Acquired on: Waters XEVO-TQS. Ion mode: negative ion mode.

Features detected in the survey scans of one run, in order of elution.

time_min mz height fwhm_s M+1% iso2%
8.52 78.418 1.9e6 50 - -
8.52 127.909 1.6e6 66 - -
8.52 234.952 1.1e6 26 - -
8.56 141.225 1.8e6 34 - -
8.56 111.006 1.2e6 18 - -
8.56 478.083 9.9e5 16 - -
8.61 128.165 2.1e6 18 - -
8.61 250.573 1.9e6 24 - -
8.61 117.281 1.5e6 47 - -
8.65 265.169 1.6e6 97 - -
8.65 478.339 1.4e6 29 - -
8.65 110.942 1.2e6 42 - -
8.65 310.749 1.1e6 24 - -
8.65 286.423 8.3e5 13 - -
8.70 78.994 2.1e6 47 - -
8.70 118.689 1.9e6 63 - -
8.70 293.145 1.5e6 40 - -
8.70 253.069 1.3e6 66 - -
8.70 174.517 1.1e6 16 - -
8.70 237.001 8.6e5 24 - -
8.74 208.512 1.9e6 40 - -
8.74 128.293 1.8e6 42 - -
8.74 136.680 1.7e6 74 - -
8.74 76.945 1.6e6 32 - -
8.74 121.378 1.6e6 13 - -
8.74 311.133 1.2e6 24 - -
8.74 288.984 9.2e5 13 - -
8.78 232.455 2.0e6 58 - -
8.78 254.606 1.7e6 26 - -
8.78 128.101 1.6e6 84 - -
8.78 253.133 1.2e6 42 - -
8.78 156.975 6.6e5 26 - -
8.83 190.458 2.0e6 50 - -
8.83 174.901 2.0e6 32 - -
8.83 116.448 1.9e6 71 - -
8.83 264.913 1.8e6 71 - -
8.83 154.478 1.6e6 95 - -
8.87 236.873 2.0e6 11 - -
8.87 286.679 1.5e6 21 - -
8.87 133.351 1.3e6 34 - -
8.87 196.412 1.1e6 32 - -
8.87 292.505 8.2e5 40 - -
8.92 232.583 2.0e6 34 - -
8.92 252.749 1.4e6 32 - -
8.92 59.658 1.1e6 16 - -
8.96 292.825 2.0e6 61 - -
8.96 136.936 1.8e6 50 - -
8.96 217.155 1.3e6 18 - -
8.96 136.872 1.2e6 45 - -
8.96 256.718 1.1e6 16 - -
9.00 172.340 2.0e6 16 - -
9.00 286.807 1.9e6 42 - -
9.00 208.704 1.8e6 55 - -
9.00 208.640 1.8e6 58 - -
9.00 137.256 1.7e6 26 - -
9.00 233.224 1.5e6 40 - -
9.00 110.814 1.4e6 24 - -
9.00 293.081 1.3e6 61 - -
9.00 313.822 1.3e6 18 - -
9.00 175.029 1.2e6 26 - -
9.00 286.359 1.0e6 16 - -
9.05 140.585 1.8e6 16 - -
9.05 137.064 1.5e6 47 - -
9.05 273.043 1.5e6 21 - -
9.05 253.326 9.6e5 21 - -
9.09 232.775 1.7e6 76 - -
9.09 174.645 1.7e6 32 - -
9.09 195.708 1.5e6 32 - -
9.09 185.016 1.5e6 29 - -
9.09 286.615 9.6e5 34 - -
9.13 232.967 2.0e6 71 - -
9.13 286.679 1.8e6 13 - -
9.13 286.935 1.6e6 37 - -
9.13 232.519 1.4e6 66 - -
9.13 165.426 1.1e6 26 - -
9.13 135.079 7.9e5 18 - -
9.18 287.127 1.7e6 32 - -
9.18 272.403 1.5e6 18 - -
9.18 272.531 1.4e6 26 - -
9.18 195.324 1.4e6 61 - -
9.18 272.915 1.2e6 29 - -
9.18 272.787 1.1e6 26 - -
9.18 287.063 1.0e6 16 - -
9.18 195.900 9.8e5 53 - -
9.18 116.384 8.3e5 26 - -
9.18 134.631 7.6e5 29 - -
9.22 209.024 2.1e6 61 - -
9.22 196.476 2.0e6 53 - -
9.22 118.561 1.9e6 76 - -
9.22 155.310 1.4e6 29 - -
9.27 172.404 2.0e6 42 - -
9.27 325.281 1.2e6 16 - -
9.27 324.641 1.1e6 24 - -
9.27 196.028 1.1e6 26 - -
9.31 211.073 1.6e6 29 - -
9.31 273.107 1.5e6 18 - -
9.31 154.414 1.3e6 37 - -
9.31 195.772 1.1e6 11 - -
9.35 632.540 2.1e6 18 - -
9.35 232.903 2.1e6 45 - -
9.35 209.152 1.9e6 50 - -
9.35 59.914 1.7e6 26 - -
9.35 94.360 1.2e6 37 - -
9.40 141.289 1.4e6 18 - -
9.40 114.464 1.3e6 26 - -
9.40 265.425 1.3e6 26 - -
9.40 396.722 1.2e6 24 - -
9.44 115.104 1.5e6 32 - -
9.49 632.412 1.3e6 18 - -
9.49 195.836 8.9e5 24 - -
9.53 77.201 1.9e6 42 - -
9.53 398.835 1.9e6 16 - -
9.53 286.999 1.4e6 45 - -
9.53 479.299 9.5e5 34 - -
9.53 293.465 9.5e5 21 - -
9.53 498.375 8.5e5 21 - -
9.57 77.265 1.6e6 13 - -
9.57 114.528 1.5e6 50 - -
9.57 256.462 1.1e6 29 - -
9.66 76.433 1.7e6 26 - -
9.66 240.778 1.1e6 21 - -
9.66 264.593 9.3e5 32 - -
9.71 196.668 1.8e6 29 - -
9.71 398.963 1.0e6 16 - -
9.75 140.841 1.3e6 37 - -
9.75 137.192 1.2e6 24 - -
9.75 339.045 1.0e6 18 - -
9.75 156.975 1.0e6 11 - -
9.75 498.695 9.2e5 16 - -
9.79 180.151 2.0e6 21 - -
9.79 135.655 1.6e6 32 - -
9.79 339.173 1.2e6 18 - -
9.79 420.983 1.0e6 32 - -
9.84 135.847 1.6e6 50 - -
9.84 398.643 1.1e6 34 - -
9.88 256.526 1.6e6 40 - -
9.88 157.039 1.5e6 18 - -
9.88 157.167 1.3e6 40 - -
9.88 115.168 9.9e5 29 - -
9.93 266.897 1.2e6 29 - -
9.93 293.401 1.1e6 29 - -
9.93 264.529 1.1e6 21 - -
9.97 180.343 1.6e6 21 - -
9.97 292.761 1.6e6 26 - -
9.97 339.365 1.3e6 16 - -
9.97 240.906 1.3e6 16 - -
10.01 420.727 1.9e6 29 - -
10.01 118.497 1.5e6 34 - -
10.06 135.975 1.9e6 37 - -
10.06 499.015 1.5e6 47 - -
10.06 297.050 1.3e6 21 - -
10.10 59.658 1.7e6 16 - -
10.10 267.089 1.6e6 37 - -
10.10 280.853 1.5e6 18 - -
10.10 397.298 1.5e6 18 - -
10.10 252.813 1.1e6 55 - -
10.10 398.515 1.0e6 26 - -
10.14 196.732 1.9e6 16 - -
10.14 398.771 1.5e6 16 - -
10.14 241.034 1.3e6 24 - -
10.14 59.850 1.1e6 26 - -
10.19 498.567 2.0e6 24 - -
10.19 269.266 1.6e6 18 - -
10.19 157.231 1.2e6 26 - -
10.19 297.242 1.1e6 26 - -
10.19 253.261 1.1e6 16 - -
10.23 116.833 2.0e6 18 - -
10.23 399.155 1.8e6 71 - -
10.23 253.005 1.6e6 32 - -
10.23 632.220 1.5e6 18 - -
10.23 253.197 9.0e5 16 - -
10.28 425.144 1.7e6 58 - -
10.28 293.273 1.6e6 61 - -
10.28 424.888 1.6e6 32 - -
10.28 479.939 1.5e6 16 - -
10.28 576.212 1.5e6 47 - -
10.28 421.560 1.3e6 50 - -
10.32 420.983 1.8e6 29 - -
10.32 280.917 1.5e6 32 - -
10.32 480.195 1.2e6 45 - -
10.32 297.306 9.4e5 26 - -
10.36 284.374 2.0e6 45 - -
10.36 498.375 1.9e6 45 - -
10.36 114.720 1.9e6 40 - -
10.36 398.707 1.5e6 34 - -
10.36 266.897 1.4e6 29 - -
10.36 480.771 1.3e6 34 - -
10.36 199.165 1.1e6 13 - -
10.41 280.725 1.5e6 32 - -
10.41 576.532 1.4e6 47 - -
10.41 311.390 1.3e6 29 - -
10.41 227.014 1.1e6 24 - -
10.45 632.476 2.1e6 18 - -
10.45 150.445 2.0e6 42 - -
10.45 338.917 1.7e6 45 - -
10.45 310.749 1.7e6 34 - -
10.45 632.732 1.7e6 32 - -
10.45 296.922 1.7e6 13 - -
10.45 269.202 1.6e6 21 - -
10.45 151.405 1.5e6 47 - -
10.45 241.994 1.4e6 24 - -
10.50 421.240 2.1e6 53 - -
10.50 499.207 1.7e6 21 - -
10.50 115.040 1.7e6 26 - -
10.50 137.000 1.5e6 24 - -
10.54 421.368 1.9e6 47 - -
10.54 632.412 1.7e6 40 - -
10.54 114.912 1.6e6 53 - -
10.54 293.209 1.3e6 34 - -
10.58 292.953 1.7e6 24 - -
10.58 242.250 1.4e6 26 - -
10.58 268.818 1.4e6 21 - -
10.63 253.197 2.0e6 21 - -
10.63 480.067 1.8e6 58 - -
10.63 265.425 1.7e6 26 - -
10.63 421.816 1.6e6 13 - -
10.63 241.162 1.4e6 26 - -
10.63 227.334 1.2e6 26 - -
10.63 481.860 1.1e6 16 - -
10.67 575.956 1.7e6 45 - -
10.67 604.120 1.6e6 24 - -
10.67 452.990 1.3e6 21 - -
10.67 421.944 8.7e5 11 - -
10.72 576.660 1.9e6 40 - -
10.72 633.372 1.7e6 24 - -
10.72 632.604 1.6e6 29 - -
10.72 293.337 1.5e6 24 - -
10.72 242.122 1.5e6 18 - -
10.72 453.054 1.5e6 66 - -
10.76 498.503 2.1e6 61 - -
10.76 421.111 1.8e6 53 - -
10.76 253.133 1.7e6 47 - -
10.76 116.961 1.6e6 18 - -
10.76 421.432 1.6e6 37 - -
10.76 196.796 1.4e6 13 - -
10.76 196.604 1.2e6 11 - -
10.76 267.282 1.2e6 26 - -
10.80 498.439 2.0e6 37 - -
10.80 196.988 1.9e6 13 - -
10.80 240.906 1.8e6 21 - -
10.80 632.156 1.8e6 40 - -
10.80 284.502 1.4e6 55 - -
10.80 280.981 1.4e6 29 - -
10.80 241.034 1.3e6 26 - -
10.85 325.473 2.0e6 37 - -
10.85 453.246 1.8e6 26 - -
10.85 116.833 1.7e6 47 - -
10.85 339.237 1.7e6 40 - -
10.85 398.963 1.5e6 26 - -
10.85 60.107 1.2e6 11 - -
10.85 453.310 1.1e6 18 - -
10.89 115.168 1.8e6 34 - -
10.89 59.914 1.3e6 26 - -
10.89 269.138 1.2e6 29 - -
10.89 59.979 9.9e5 24 - -
10.94 576.468 2.0e6 47 - -
10.94 311.454 2.0e6 34 - -
10.94 338.981 1.9e6 50 - -
10.94 116.640 1.9e6 24 - -
10.94 140.585 1.8e6 29 - -
10.94 338.789 1.6e6 18 - -
10.94 60.043 1.2e6 13 - -
10.98 695.460 1.8e6 29 - -
10.98 425.400 1.6e6 29 - -
10.98 242.186 1.2e6 21 - -
10.98 576.084 1.1e6 13 - -
11.02 151.405 1.8e6 37 - -
11.07 310.621 1.9e6 58 - -
11.07 498.951 1.9e6 61 - -
11.07 156.527 1.9e6 18 - -
11.07 248.780 1.4e6 21 - -
11.11 116.576 2.0e6 50 - -
11.11 453.822 2.0e6 21 - -
11.11 576.020 1.9e6 63 - -
11.11 498.375 1.9e6 29 - -
11.11 454.078 1.7e6 45 - -
11.11 184.952 1.3e6 24 - -
11.15 292.761 2.0e6 58 - -
11.15 480.515 1.9e6 55 - -
11.15 424.952 1.3e6 55 - -
11.20 297.242 1.6e6 26 - -
11.24 240.906 2.0e6 37 - -
11.24 397.362 1.8e6 24 - -
11.24 297.178 1.2e6 29 - -
11.29 604.440 1.9e6 37 - -
11.33 267.089 2.0e6 37 - -
11.37 198.845 1.9e6 16 - -
11.37 421.432 1.9e6 29 - -
11.37 199.037 1.8e6 18 - -
11.37 281.109 1.7e6 32 - -
11.37 281.301 1.7e6 21 - -
11.42 454.334 1.9e6 16 - -
11.42 575.956 1.8e6 16 - -
11.46 452.606 2.1e6 53 - -
11.46 117.025 2.0e6 79 - -
11.46 453.822 1.8e6 11 - -
11.51 284.438 2.0e6 18 - -
11.51 695.396 1.9e6 24 - -
11.51 116.897 1.9e6 11 - -
11.51 240.778 1.7e6 24 - -
11.51 425.400 1.3e6 18 - -
11.55 325.537 1.8e6 26 - -
11.55 498.439 1.4e6 24 - -
11.59 266.897 2.0e6 26 - -
11.59 296.794 1.3e6 11 - -
11.64 420.599 2.0e6 71 - -
11.64 292.697 1.9e6 45 - -
11.64 242.186 1.8e6 16 - -
11.64 198.717 1.6e6 24 - -
11.64 339.429 1.5e6 13 - -
11.68 424.824 2.0e6 24 - -
11.68 293.273 1.7e6 34 - -
11.68 269.010 1.4e6 21 - -
11.73 266.769 1.9e6 29 - -
11.73 280.917 1.9e6 24 - -
11.73 425.144 1.8e6 37 - -
11.73 480.579 1.7e6 29 - -
11.77 576.148 1.9e6 40 - -
11.77 180.215 1.8e6 24 - -
11.81 114.848 1.9e6 24 - -
11.81 185.016 1.6e6 29 - -
11.86 217.091 1.9e6 26 - -
11.90 241.866 1.9e6 21 - -
11.95 292.953 2.0e6 76 - -
11.95 297.242 1.8e6 37 - -
11.95 204.735 1.4e6 16 - -
11.99 220.996 2.1e6 34 - -
11.99 241.226 2.0e6 40 - -
11.99 576.468 1.9e6 45 - -
11.99 180.407 1.7e6 24 - -
12.08 398.899 1.8e6 58 - -
12.16 422.264 1.6e6 18 - -
12.21 296.986 1.9e6 47 - -
12.25 135.463 2.0e6 21 - -
12.25 451.774 1.8e6 26 - -
12.30 279.125 1.9e6 32 - -
12.30 232.647 1.8e6 32 - -
12.34 204.991 2.0e6 21 - -
12.34 451.902 1.9e6 37 - -
12.34 421.432 1.7e6 18 - -
12.38 498.375 1.9e6 69 - -
12.43 420.599 1.9e6 18 - -
12.47 280.917 2.0e6 32 - -
12.52 147.051 2.1e6 21 - -
12.52 297.178 1.9e6 24 - -
12.60 232.967 1.9e6 18 - -
12.60 205.055 1.7e6 26 - -
12.60 281.173 1.6e6 42 - -
12.69 339.429 1.7e6 24 - -
12.74 498.951 2.1e6 26 - -
12.74 116.640 2.1e6 26 - -
12.74 310.557 2.0e6 21 - -
12.74 89.046 1.9e6 40 - -
12.74 240.842 1.9e6 40 - -
12.82 268.882 1.8e6 24 - -
12.91 172.340 2.1e6 45 - -
12.91 452.478 2.0e6 24 - -
12.91 257.039 1.9e6 32 - -
12.91 480.131 1.9e6 18 - -
12.91 296.858 1.6e6 13 - -
12.96 292.697 1.8e6 21 - -
13.04 196.476 2.0e6 40 - -
13.17 254.478 2.0e6 40 - -
13.22 352.808 1.9e6 16 - -
13.22 238.921 1.7e6 16 - -
13.26 499.143 1.9e6 16 - -
13.39 632.348 1.8e6 16 - -
13.39 147.115 1.8e6 13 - -
13.48 284.502 2.0e6 29 - -
13.53 150.445 2.0e6 37 - -
13.53 156.463 1.9e6 26 - -
13.70 420.599 2.1e6 18 - -
13.70 293.017 1.8e6 24 - -
13.75 252.941 2.0e6 32 - -
13.75 94.424 2.0e6 13 - -
13.75 238.857 1.8e6 26 - -
13.75 479.555 1.7e6 18 - -
13.75 425.144 1.4e6 18 - -
13.79 479.683 1.7e6 21 - -
13.92 632.412 2.0e6 45 - -
13.97 201.342 1.8e6 16 - -
14.05 253.261 1.9e6 24 - -
14.05 399.091 1.8e6 16 - -
14.05 237.193 1.7e6 21 - -
14.10 196.668 2.0e6 32 - -
14.10 396.786 1.9e6 24 - -
14.10 221.124 1.8e6 24 - -
14.18 232.839 1.9e6 26 - -
14.23 297.050 2.0e6 29 - -
14.23 170.932 1.7e6 16 - -
14.27 269.138 2.1e6 21 - -
14.27 179.575 1.9e6 37 - -
14.27 236.617 1.6e6 16 - -
14.36 374.701 2.1e6 63 - -
14.36 420.791 1.8e6 29 - -
14.36 158.896 1.8e6 16 - -
14.36 220.740 1.8e6 21 - -
14.40 375.085 1.8e6 11 - -
14.40 398.963 1.4e6 18 - -
14.45 280.981 1.9e6 40 - -
14.45 171.060 1.7e6 61 - -
14.49 374.509 2.0e6 26 - -
14.49 220.804 2.0e6 32 - -
14.49 375.021 1.8e6 24 - -
14.49 339.045 1.8e6 21 - -
14.49 232.775 1.7e6 18 - -
14.54 280.917 2.0e6 42 - -
14.54 284.438 1.8e6 24 - -
14.54 424.824 1.6e6 32 - -
14.62 218.115 1.9e6 29 - -
14.62 176.822 1.8e6 16 - -
14.62 257.103 1.6e6 18 - -
14.71 310.749 1.8e6 32 - -
14.71 221.060 1.8e6 18 - -
